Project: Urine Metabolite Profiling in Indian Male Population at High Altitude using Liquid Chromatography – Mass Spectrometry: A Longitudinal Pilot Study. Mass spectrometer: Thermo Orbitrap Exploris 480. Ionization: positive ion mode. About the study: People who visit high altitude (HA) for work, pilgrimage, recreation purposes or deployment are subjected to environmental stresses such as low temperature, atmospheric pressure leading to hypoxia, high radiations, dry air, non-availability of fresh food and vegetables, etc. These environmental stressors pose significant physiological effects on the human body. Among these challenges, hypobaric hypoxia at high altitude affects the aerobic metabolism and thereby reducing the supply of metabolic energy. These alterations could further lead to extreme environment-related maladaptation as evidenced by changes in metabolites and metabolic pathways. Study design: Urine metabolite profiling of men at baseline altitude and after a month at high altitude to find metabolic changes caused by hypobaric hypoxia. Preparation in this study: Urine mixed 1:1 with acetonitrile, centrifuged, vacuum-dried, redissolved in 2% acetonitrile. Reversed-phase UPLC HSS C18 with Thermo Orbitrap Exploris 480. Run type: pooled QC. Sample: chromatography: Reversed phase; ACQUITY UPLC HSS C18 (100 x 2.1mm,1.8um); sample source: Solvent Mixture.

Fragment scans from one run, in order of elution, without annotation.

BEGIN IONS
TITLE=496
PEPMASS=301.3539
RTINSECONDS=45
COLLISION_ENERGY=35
164.921 11
164.930 10
180.895 100
180.904 64
182.892 3
182.902 2
250.916 2
282.841 8
END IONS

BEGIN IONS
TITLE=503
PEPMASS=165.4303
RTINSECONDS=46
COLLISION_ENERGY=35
62.982 100
80.948 9
END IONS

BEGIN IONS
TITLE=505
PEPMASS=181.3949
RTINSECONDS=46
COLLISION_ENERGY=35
62.982 16
96.922 10
102.977 11
104.992 100
120.987 24
132.987 19
135.055 10
138.994 18
143.042 17
145.039 10
146.921 10
161.052 35
162.998 87
163.051 12
END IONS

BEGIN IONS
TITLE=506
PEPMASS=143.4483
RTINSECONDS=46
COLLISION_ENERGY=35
82.945 27
83.022 46
98.060 3
124.938 100
126.091 4
END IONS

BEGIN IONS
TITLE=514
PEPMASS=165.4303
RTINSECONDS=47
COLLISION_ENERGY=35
62.982 100
80.948 30
96.922 14
END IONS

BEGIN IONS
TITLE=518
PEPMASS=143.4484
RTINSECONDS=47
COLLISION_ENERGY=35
58.065 2
82.945 46
83.022 100
124.938 62
125.071 3
END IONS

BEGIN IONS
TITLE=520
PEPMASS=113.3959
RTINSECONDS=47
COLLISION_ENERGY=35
72.044 4
86.071 100
END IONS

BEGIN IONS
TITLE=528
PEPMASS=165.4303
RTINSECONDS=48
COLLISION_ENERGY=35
62.982 100
74.023 19
80.948 34
94.083 16
159.200 17
END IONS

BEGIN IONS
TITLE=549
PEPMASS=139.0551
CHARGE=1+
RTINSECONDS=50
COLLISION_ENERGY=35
92.050 6
94.065 9
139.058 100
END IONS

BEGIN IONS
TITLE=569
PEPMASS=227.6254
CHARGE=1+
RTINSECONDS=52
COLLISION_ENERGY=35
70.065 4
114.066 100
115.070 5
END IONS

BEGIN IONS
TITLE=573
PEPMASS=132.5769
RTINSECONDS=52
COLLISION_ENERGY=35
86.071 2
87.044 4
87.055 4
90.055 100
91.058 4
114.066 3
114.091 4
115.050 4
115.095 9
END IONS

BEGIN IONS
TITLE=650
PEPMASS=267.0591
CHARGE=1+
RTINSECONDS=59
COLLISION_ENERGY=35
51.594 2
61.321 2
71.866 2
72.398 3
89.131 2
110.071 10
156.077 14
226.369 21
267.059 100
END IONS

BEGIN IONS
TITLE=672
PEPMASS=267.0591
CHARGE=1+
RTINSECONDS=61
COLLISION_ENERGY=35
84.081 5
95.016 3
110.072 7
114.066 3
156.077 8
159.126 3
159.137 4
181.018 4
199.069 4
267.059 100
END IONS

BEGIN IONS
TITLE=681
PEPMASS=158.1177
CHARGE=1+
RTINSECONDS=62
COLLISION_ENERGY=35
158.118 100
END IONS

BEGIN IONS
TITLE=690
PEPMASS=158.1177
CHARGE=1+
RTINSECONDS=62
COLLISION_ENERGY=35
158.118 100
END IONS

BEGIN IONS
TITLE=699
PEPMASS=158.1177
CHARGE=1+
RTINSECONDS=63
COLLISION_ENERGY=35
158.118 100
END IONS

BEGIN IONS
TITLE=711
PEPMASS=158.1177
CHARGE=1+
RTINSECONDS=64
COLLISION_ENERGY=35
158.118 100
END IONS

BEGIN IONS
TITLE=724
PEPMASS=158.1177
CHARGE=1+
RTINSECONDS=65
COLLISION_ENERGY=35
98.071 1
158.118 100
END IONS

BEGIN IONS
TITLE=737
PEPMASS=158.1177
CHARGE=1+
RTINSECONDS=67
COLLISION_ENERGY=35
98.071 1
158.118 100
END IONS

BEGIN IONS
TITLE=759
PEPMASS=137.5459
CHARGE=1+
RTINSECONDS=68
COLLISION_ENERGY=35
91.054 100
110.035 50
119.035 64
119.049 72
END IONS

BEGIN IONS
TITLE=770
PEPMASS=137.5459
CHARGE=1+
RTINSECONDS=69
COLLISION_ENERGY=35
55.018 34
73.028 34
91.054 100
119.049 79
END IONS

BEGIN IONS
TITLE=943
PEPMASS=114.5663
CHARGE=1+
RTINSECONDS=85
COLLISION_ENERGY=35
44.050 100
86.071 51
END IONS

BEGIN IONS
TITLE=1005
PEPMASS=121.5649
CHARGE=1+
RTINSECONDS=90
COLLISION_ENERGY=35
61.040 100
END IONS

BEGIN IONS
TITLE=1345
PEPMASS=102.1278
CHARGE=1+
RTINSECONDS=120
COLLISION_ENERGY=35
74.096 3
102.128 100
END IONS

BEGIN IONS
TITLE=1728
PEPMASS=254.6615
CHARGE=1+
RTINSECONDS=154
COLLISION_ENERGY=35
61.040 2
167.118 2
194.129 14
195.113 100
196.117 12
209.093 2
212.139 2
237.135 7
END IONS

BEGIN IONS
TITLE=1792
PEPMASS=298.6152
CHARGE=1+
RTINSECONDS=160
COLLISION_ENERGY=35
166.072 100
167.076 6
END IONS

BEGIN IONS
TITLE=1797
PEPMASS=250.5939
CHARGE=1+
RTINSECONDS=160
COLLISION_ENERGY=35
136.062 100
137.065 5
END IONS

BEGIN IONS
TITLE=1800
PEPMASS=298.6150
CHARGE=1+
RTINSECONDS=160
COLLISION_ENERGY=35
166.072 100
167.076 6
END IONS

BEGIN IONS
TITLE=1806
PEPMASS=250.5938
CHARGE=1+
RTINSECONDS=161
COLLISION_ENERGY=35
136.062 100
137.065 6
END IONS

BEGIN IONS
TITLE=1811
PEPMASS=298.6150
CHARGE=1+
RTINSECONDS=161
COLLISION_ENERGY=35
166.072 100
167.076 6
END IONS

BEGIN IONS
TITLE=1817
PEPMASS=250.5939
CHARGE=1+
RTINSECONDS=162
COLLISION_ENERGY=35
136.062 100
137.065 6
END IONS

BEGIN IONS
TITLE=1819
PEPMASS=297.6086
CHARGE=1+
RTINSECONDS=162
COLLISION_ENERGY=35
136.076 4
165.055 2
166.072 100
182.081 2
END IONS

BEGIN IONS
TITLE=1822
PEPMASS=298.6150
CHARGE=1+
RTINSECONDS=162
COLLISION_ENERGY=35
166.072 100
167.076 5
226.375 2
END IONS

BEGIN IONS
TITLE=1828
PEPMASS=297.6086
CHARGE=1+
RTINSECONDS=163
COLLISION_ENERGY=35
70.029 2
136.076 4
165.055 3
166.072 100
END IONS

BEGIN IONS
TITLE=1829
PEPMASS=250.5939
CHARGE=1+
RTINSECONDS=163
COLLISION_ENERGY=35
88.039 3
136.062 100
137.065 6
160.061 2
168.066 4
END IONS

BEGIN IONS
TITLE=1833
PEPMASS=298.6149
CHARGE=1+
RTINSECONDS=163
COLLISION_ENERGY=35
166.072 100
167.076 6
226.371 3
END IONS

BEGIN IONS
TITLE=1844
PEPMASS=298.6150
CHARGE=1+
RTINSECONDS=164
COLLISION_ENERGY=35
166.072 100
167.076 6
226.371 3
END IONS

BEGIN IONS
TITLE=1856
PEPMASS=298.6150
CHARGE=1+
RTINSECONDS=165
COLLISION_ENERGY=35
166.072 100
167.076 5
END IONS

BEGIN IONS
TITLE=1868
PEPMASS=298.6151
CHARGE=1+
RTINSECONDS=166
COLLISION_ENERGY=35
166.072 100
167.076 6
END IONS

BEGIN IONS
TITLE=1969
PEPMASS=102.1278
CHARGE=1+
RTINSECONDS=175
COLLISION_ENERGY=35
74.097 3
102.128 100
END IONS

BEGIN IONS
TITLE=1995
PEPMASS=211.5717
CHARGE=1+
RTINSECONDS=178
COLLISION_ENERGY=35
70.065 13
86.060 5
114.055 3
165.066 100
166.070 10
END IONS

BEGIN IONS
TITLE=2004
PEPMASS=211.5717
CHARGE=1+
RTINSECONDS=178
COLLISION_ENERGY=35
70.065 8
86.060 3
165.066 100
166.070 8
167.082 2
END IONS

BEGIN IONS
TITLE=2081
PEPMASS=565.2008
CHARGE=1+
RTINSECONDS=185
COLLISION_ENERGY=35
151.062 100
152.065 6
226.376 6
END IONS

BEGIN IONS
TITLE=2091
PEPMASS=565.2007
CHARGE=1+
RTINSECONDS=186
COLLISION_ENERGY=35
151.062 100
152.065 5
226.371 8
END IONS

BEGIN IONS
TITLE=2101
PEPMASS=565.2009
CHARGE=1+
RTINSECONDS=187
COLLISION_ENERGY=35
151.062 100
152.065 5
226.371 8
END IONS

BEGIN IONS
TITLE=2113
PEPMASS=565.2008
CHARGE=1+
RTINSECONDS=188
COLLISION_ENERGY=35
151.062 100
152.065 5
END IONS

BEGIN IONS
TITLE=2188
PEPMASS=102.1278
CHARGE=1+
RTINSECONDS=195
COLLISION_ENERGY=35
74.097 3
102.128 100
END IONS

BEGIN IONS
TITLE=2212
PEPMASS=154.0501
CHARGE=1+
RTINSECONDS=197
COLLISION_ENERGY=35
136.039 1
154.050 100
END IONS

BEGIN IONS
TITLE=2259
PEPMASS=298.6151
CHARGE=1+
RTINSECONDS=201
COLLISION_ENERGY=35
166.072 100
167.076 6
END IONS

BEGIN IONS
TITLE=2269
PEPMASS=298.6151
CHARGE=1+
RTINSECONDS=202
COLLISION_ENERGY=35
166.072 100
167.076 5
END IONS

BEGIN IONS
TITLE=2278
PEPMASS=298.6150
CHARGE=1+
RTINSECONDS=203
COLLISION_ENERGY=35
166.072 100
167.076 5
END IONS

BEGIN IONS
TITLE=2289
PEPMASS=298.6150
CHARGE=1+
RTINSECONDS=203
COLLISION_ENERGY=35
166.072 100
167.076 5
END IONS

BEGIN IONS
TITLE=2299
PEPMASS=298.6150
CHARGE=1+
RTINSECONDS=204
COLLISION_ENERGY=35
166.072 100
167.076 7
END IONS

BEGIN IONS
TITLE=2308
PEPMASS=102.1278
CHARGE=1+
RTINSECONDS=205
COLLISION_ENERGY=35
74.096 3
102.128 100
END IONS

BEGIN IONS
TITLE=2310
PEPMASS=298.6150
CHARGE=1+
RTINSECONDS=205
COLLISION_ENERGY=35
166.072 100
167.076 6
END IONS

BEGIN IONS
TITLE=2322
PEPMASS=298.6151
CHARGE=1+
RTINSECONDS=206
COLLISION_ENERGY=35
136.062 3
166.072 100
167.076 6
END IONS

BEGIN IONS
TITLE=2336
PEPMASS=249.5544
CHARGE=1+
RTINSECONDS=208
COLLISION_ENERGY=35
110.060 2
152.071 100
153.074 9
232.028 46
233.031 6
END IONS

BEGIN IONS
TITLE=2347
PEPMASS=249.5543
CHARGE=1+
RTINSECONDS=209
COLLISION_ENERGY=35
152.071 100
153.074 9
232.028 53
233.031 6
END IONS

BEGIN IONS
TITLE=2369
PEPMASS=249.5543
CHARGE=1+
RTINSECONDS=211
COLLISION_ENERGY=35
110.060 2
152.071 100
153.074 9
232.028 52
233.031 5
END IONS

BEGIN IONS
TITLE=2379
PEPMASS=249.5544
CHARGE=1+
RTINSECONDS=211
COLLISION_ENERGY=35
152.071 100
153.074 8
232.028 64
233.031 5
END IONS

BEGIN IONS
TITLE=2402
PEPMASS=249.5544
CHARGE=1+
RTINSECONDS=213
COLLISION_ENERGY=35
152.071 100
153.074 11
232.028 52
233.031 6
END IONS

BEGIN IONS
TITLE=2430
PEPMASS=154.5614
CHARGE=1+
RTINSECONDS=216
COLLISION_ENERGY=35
112.051 100
113.054 4
136.040 3
END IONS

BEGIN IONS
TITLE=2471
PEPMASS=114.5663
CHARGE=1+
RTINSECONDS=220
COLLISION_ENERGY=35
44.050 100
70.065 4
86.071 47
END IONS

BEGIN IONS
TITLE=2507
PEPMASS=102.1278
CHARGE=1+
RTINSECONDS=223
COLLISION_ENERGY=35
74.097 2
102.128 100
END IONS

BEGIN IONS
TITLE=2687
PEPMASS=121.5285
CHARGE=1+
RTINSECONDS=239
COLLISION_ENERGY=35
61.040 100
END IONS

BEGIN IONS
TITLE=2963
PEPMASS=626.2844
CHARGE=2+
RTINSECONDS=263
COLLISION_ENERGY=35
171.076 30
173.092 18
226.367 100
226.384 23
286.140 47
383.193 49
628.268 17
671.312 28
699.306 31
798.340 27
799.341 16
841.386 35
869.375 79
870.377 40
END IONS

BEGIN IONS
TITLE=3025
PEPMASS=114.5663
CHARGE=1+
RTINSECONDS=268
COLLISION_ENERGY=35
44.050 100
69.070 10
72.081 23
86.071 47
END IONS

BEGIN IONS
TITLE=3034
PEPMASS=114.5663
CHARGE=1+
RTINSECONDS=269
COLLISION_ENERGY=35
44.050 100
69.070 10
72.081 16
86.071 55
END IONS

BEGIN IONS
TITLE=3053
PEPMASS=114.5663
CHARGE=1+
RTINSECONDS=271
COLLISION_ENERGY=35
44.050 100
69.070 13
72.081 5
86.071 50
END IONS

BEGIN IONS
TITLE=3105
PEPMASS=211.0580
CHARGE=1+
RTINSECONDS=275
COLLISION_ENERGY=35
70.065 4
86.060 3
118.030 1
119.046 2
194.118 2
211.058 100
END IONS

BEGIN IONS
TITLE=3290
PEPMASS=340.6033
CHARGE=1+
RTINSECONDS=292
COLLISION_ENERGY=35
85.029 3
127.076 3
132.045 20
141.019 5
149.048 3
164.071 100
165.074 12
176.071 7
188.071 2
206.082 7
229.074 3
230.081 2
304.082 4
322.093 2
END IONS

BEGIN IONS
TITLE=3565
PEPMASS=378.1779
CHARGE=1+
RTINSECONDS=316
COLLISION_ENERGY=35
114.066 100
115.070 4
END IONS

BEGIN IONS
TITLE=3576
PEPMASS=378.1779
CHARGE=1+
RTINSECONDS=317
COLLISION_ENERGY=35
114.066 100
115.070 3
130.050 2
END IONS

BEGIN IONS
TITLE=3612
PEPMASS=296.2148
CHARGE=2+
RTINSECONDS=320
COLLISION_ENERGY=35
72.081 15
88.076 8
98.097 28
116.071 42
116.107 9
158.118 54
226.368 23
238.173 17
296.215 42
318.228 15
416.301 15
434.312 100
435.316 23
462.306 10
END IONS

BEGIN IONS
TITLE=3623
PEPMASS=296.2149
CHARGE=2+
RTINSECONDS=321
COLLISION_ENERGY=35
72.081 21
98.097 23
113.060 13
116.071 39
116.107 8
158.118 48
226.366 29
226.382 10
238.173 13
296.215 40
318.228 11
416.301 13
434.312 100
435.314 22
END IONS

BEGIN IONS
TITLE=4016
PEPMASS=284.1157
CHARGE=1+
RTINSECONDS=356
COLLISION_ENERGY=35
66.078 5
85.028 5
150.948 5
159.178 5
177.907 5
221.940 5
284.119 100
END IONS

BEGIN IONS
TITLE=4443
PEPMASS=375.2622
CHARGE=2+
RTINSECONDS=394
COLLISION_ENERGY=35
83.049 100
84.053 6
85.029 5
98.097 5
116.071 7
116.107 24
158.118 37
186.149 4
226.376 11
358.177 6
434.312 5
573.411 6
591.422 23
592.426 11
END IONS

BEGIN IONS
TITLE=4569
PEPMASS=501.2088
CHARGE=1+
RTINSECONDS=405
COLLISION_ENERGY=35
61.040 25
114.066 4
135.044 3
149.060 100
150.064 8
163.076 32
164.079 3
191.071 26
192.073 2
247.133 4
END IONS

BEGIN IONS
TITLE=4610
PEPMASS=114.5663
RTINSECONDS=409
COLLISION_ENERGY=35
70.065 10
86.071 100
END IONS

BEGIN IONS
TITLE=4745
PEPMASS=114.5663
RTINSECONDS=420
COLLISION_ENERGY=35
70.065 11
86.071 100
END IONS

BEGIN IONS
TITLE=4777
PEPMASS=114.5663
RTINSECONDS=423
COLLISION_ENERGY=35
86.071 100
END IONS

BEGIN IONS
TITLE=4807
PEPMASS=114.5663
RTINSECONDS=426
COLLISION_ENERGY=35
86.071 100
END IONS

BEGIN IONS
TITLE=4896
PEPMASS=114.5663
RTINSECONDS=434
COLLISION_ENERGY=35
86.071 100
END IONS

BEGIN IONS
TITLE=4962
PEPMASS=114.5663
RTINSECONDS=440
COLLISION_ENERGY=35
86.071 100
END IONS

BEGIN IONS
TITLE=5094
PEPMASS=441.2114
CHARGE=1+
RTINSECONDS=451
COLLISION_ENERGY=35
119.086 100
120.089 8
149.060 2
END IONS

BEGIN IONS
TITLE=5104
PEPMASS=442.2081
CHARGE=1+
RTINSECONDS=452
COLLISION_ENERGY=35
119.086 100
120.089 8
END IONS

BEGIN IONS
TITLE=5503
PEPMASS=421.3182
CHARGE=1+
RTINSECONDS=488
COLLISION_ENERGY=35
376.260 100
377.264 24
END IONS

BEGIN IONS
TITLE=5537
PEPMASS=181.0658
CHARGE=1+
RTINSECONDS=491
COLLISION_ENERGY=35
69.034 2
105.034 100
106.037 8
124.039 3
135.055 8
END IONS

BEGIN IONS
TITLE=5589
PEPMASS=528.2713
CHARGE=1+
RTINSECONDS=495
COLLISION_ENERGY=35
114.066 100
115.070 3
119.086 2
END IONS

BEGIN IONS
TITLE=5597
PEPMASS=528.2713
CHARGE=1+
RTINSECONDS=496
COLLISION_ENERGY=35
114.066 100
115.070 4
END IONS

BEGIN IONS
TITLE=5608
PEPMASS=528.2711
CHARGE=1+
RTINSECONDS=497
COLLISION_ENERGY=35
114.066 100
115.070 4
END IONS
